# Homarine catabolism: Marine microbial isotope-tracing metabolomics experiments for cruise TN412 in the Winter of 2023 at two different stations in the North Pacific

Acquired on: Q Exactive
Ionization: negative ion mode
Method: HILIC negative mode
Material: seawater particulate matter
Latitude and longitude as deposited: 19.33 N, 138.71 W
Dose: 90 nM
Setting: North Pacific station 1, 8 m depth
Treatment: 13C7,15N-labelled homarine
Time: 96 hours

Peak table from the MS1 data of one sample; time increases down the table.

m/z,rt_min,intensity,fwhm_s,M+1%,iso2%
167.057,21.18,1.0e5,34,-,-
96.019,21.18,9.5e4,9,-,-
93.028,21.18,9.0e4,16,-,-
244.084,21.18,7.4e4,41,-,-
146.046,21.18,7.3e4,31,-,-
152.082,21.18,7.0e4,19,-,-
85.003,21.18,6.7e4,62,-,-
137.071,21.18,6.4e4,16,-,-
64.018,21.18,5.6e4,8,-,-
122.024,21.18,5.5e4,32,-,-
122.054,21.18,5.5e4,59,-,-
93.019,21.18,5.4e4,6,-,-
73.016,21.19,2.2e5,17,-,-
132.039,21.19,6.5e4,9,-,-
182.047,21.19,5.0e4,29,-,-
148.070,21.19,4.5e4,17,-,-
198.956,21.21,6.3e4,32,-,-
174.042,21.21,5.9e4,26,-,-
111.936,21.21,5.6e4,10,-,-
124.039,21.21,5.1e4,41,-,-
110.037,21.21,4.9e4,16,-,-
145.040,21.21,4.4e4,33,-,-
158.035,21.22,1.2e5,45,-,-
61.001,21.24,3.1e5,24,-,-
132.019,21.24,1.0e5,35,-,-
190.062,21.24,9.2e4,30,-,-
61.027,21.24,7.7e4,40,-,-
211.074,21.24,6.8e4,25,-,-
93.019,21.24,5.5e4,9,-,-
227.105,21.24,5.3e4,28,-,-
253.925,21.24,4.7e4,11,-,-
111.055,21.25,4.4e5,26,-,-
69.008,21.25,4.4e5,24,-,-
99.019,21.25,3.6e5,24,-,-
67.029,21.25,3.2e5,26,-,-
96.008,21.25,2.5e5,44,-,-
164.046,21.25,2.5e5,24,-,-
135.055,21.25,2.3e5,45,-,-
123.019,21.25,2.3e5,22,-,-
138.030,21.25,2.1e5,24,-,-
150.030,21.25,2.0e5,26,-,-
114.019,21.25,2.0e5,46,-,-
216.089,21.25,1.8e5,45,-,-
178.062,21.25,1.7e5,24,-,-
193.073,21.25,1.7e5,23,-,-
165.078,21.25,1.5e5,47,-,-
76.003,21.25,1.4e5,47,-,-
84.027,21.25,1.4e5,46,-,-
135.067,21.25,1.4e5,43,-,-
100.039,21.25,1.3e5,43,-,-
109.941,21.25,1.2e5,14,-,-
200.094,21.25,1.2e5,24,-,-
149.035,21.25,1.2e5,53,-,-
141.066,21.25,1.1e5,17,-,-
159.030,21.25,1.1e5,34,-,-
121.059,21.25,1.0e5,10,-,-
129.030,21.25,1.0e5,7,-,-
162.030,21.25,9.6e4,24,-,-
149.054,21.25,9.5e4,31,-,-
196.063,21.25,9.0e4,58,-,-
99.055,21.25,9.0e4,26,-,-
177.041,21.25,9.0e4,44,-,-
178.073,21.25,8.7e4,5,-,-
199.062,21.25,8.4e4,12,-,-
164.065,21.25,8.2e4,15,-,-
229.084,21.25,7.8e4,47,-,-
220.084,21.25,7.6e4,47,-,-
241.084,21.25,7.5e4,49,-,-
155.045,21.25,7.3e4,19,-,-
240.089,21.25,7.2e4,26,-,-
170.047,21.25,7.0e4,40,-,-
164.057,21.25,6.9e4,33,-,-
180.041,21.25,6.4e4,42,-,-
131.043,21.25,6.3e4,46,-,-
127.014,21.25,6.2e4,24,-,-
149.083,21.25,6.2e4,22,-,-
186.067,21.25,6.0e4,32,-,-
224.094,21.25,5.8e4,34,-,-
217.084,21.25,5.6e4,25,-,-
239.105,21.25,5.5e4,44,-,-
131.061,21.25,5.5e4,13,-,-
197.083,21.25,5.5e4,21,-,-
256.424,21.25,4.8e4,25,-,-
162.067,21.27,4.6e5,24,-,-
146.035,21.27,2.7e5,52,-,-
146.072,21.27,2.4e5,26,-,-
174.067,21.27,1.7e5,26,-,-
179.057,21.27,1.7e5,22,-,-
137.046,21.27,1.6e5,13,-,-
164.082,21.27,1.5e5,21,-,-
184.062,21.27,1.4e5,47,-,-
117.045,21.27,1.1e5,44,-,-
95.060,21.27,1.1e5,11,-,-
176.082,21.27,1.0e5,25,-,-
225.089,21.27,1.0e5,34,-,-
219.088,21.27,8.6e4,17,-,-
215.094,21.27,6.9e4,20,-,-
144.020,21.27,6.5e4,24,-,-
172.070,21.27,6.1e4,31,-,-
149.071,21.27,6.0e4,39,-,-
194.057,21.27,5.0e4,20,-,-
160.070,21.27,4.9e4,41,-,-
167.045,21.27,4.8e4,26,-,-
283.265,21.29,7.1e4,21,-,-
123.067,21.29,5.6e4,12,-,-
61.017,21.30,2.6e5,10,-,-
214.081,21.30,1.0e5,13,-,-
126.019,21.30,6.3e4,36,-,-
255.923,21.30,6.2e4,38,-,-
82.030,21.30,4.8e4,8,-,-
133.059,21.32,1.4e5,47,-,-
183.067,21.32,1.1e5,33,-,-
169.051,21.32,8.8e4,24,-,-
96.044,21.32,7.5e4,48,-,-
156.041,21.33,6.9e4,34,-,-
134.071,21.38,2.4e5,8,-,-
85.040,21.38,1.2e5,7,-,-
94.040,21.38,1.2e5,19,-,-
168.077,21.38,9.7e4,8,-,-
84.044,21.38,8.5e4,34,-,-
101.035,21.38,8.4e4,60,-,-
242.105,21.38,7.8e4,50,-,-
119.048,21.38,7.6e4,13,-,-
246.100,21.38,6.8e4,13,-,-
218.105,21.38,5.7e4,44,-,-
96.032,21.38,4.9e4,22,-,-
230.955,21.38,4.4e4,46,-,-
125.054,21.38,4.4e4,19,-,-
138.030,21.40,1.7e5,6,-,-
199.073,21.40,7.3e4,37,-,-
269.116,21.40,5.1e4,13,-,-
76.990,21.41,4.1e5,11,-,-
160.062,21.41,1.5e5,33,-,-
203.057,21.41,9.9e4,8,-,-
188.082,21.43,7.6e4,4,-,-
93.020,21.43,6.0e4,8,-,-
80.024,21.43,5.6e4,41,-,-
152.082,21.43,5.5e4,12,-,-
192.089,21.43,4.8e4,11,-,-
72.008,21.44,1.1e5,34,-,-
61.027,21.46,5.9e4,21,-,-
141.001,21.49,8.0e4,53,-,-
220.938,21.49,5.0e4,35,-,-
61.017,21.52,2.3e5,7,-,-
220.945,21.52,6.4e4,58,-,-
110.037,21.52,4.5e4,11,-,-
61.996,21.55,4.2e5,9,-,-
61.017,21.55,2.8e5,4,-,-
246.100,21.55,6.0e4,9,-,-
61.037,21.55,5.0e4,17,-,-
187.073,21.55,4.6e4,22,-,-
147.067,21.57,4.5e5,21,-,-
189.078,21.57,3.5e5,20,11,-
140.046,21.57,3.0e5,12,-,-
186.078,21.57,2.9e5,45,-,-
173.046,21.57,2.8e5,14,-,-
202.073,21.57,2.7e5,12,-,-
96.056,21.57,2.5e5,23,-,-
166.062,21.57,2.4e5,15,-,-
117.020,21.57,2.2e5,19,-,-
104.024,21.57,2.1e5,6,-,-
190.073,21.57,2.0e5,45,-,-
198.078,21.57,2.0e5,9,-,-
201.078,21.57,1.9e5,22,-,-
135.030,21.57,1.9e5,12,-,-
134.071,21.57,1.9e5,12,-,-
94.004,21.57,1.9e5,14,-,-
161.083,21.57,1.8e5,43,-,-
147.030,21.57,1.7e5,9,-,-
188.057,21.57,1.7e5,10,-,-
126.030,21.57,1.4e5,17,-,-
110.024,21.57,1.4e5,16,-,-
176.046,21.57,1.3e5,45,-,-
115.029,21.57,1.2e5,42,-,-
72.992,21.57,1.2e5,9,-,-
162.078,21.57,1.2e5,20,-,-
154.061,21.57,1.1e5,47,-,-
191.093,21.57,1.1e5,48,-,-
172.051,21.57,1.1e5,16,-,-
204.089,21.57,1.1e5,47,-,-
135.019,21.57,1.0e5,16,-,-
200.057,21.57,1.0e5,16,-,-
94.040,21.57,1.0e5,12,-,-
123.030,21.57,1.0e5,14,-,-
100.003,21.57,9.4e4,8,-,-
207.088,21.57,8.7e4,11,-,-
124.014,21.57,8.4e4,9,-,-
168.041,21.57,8.1e4,13,-,-
217.073,21.57,7.9e4,15,-,-
230.068,21.57,7.5e4,23,-,-
61.036,21.57,7.4e4,76,-,-
185.046,21.57,7.4e4,12,-,-
218.068,21.57,7.3e4,17,-,-
135.038,21.57,7.3e4,11,-,-
255.100,21.57,7.2e4,50,-,-
109.003,21.57,7.1e4,36,-,-
153.066,21.57,7.0e4,10,-,-
182.047,21.57,6.5e4,14,-,-
206.068,21.57,6.4e4,34,-,-
127.014,21.57,6.2e4,22,-,-
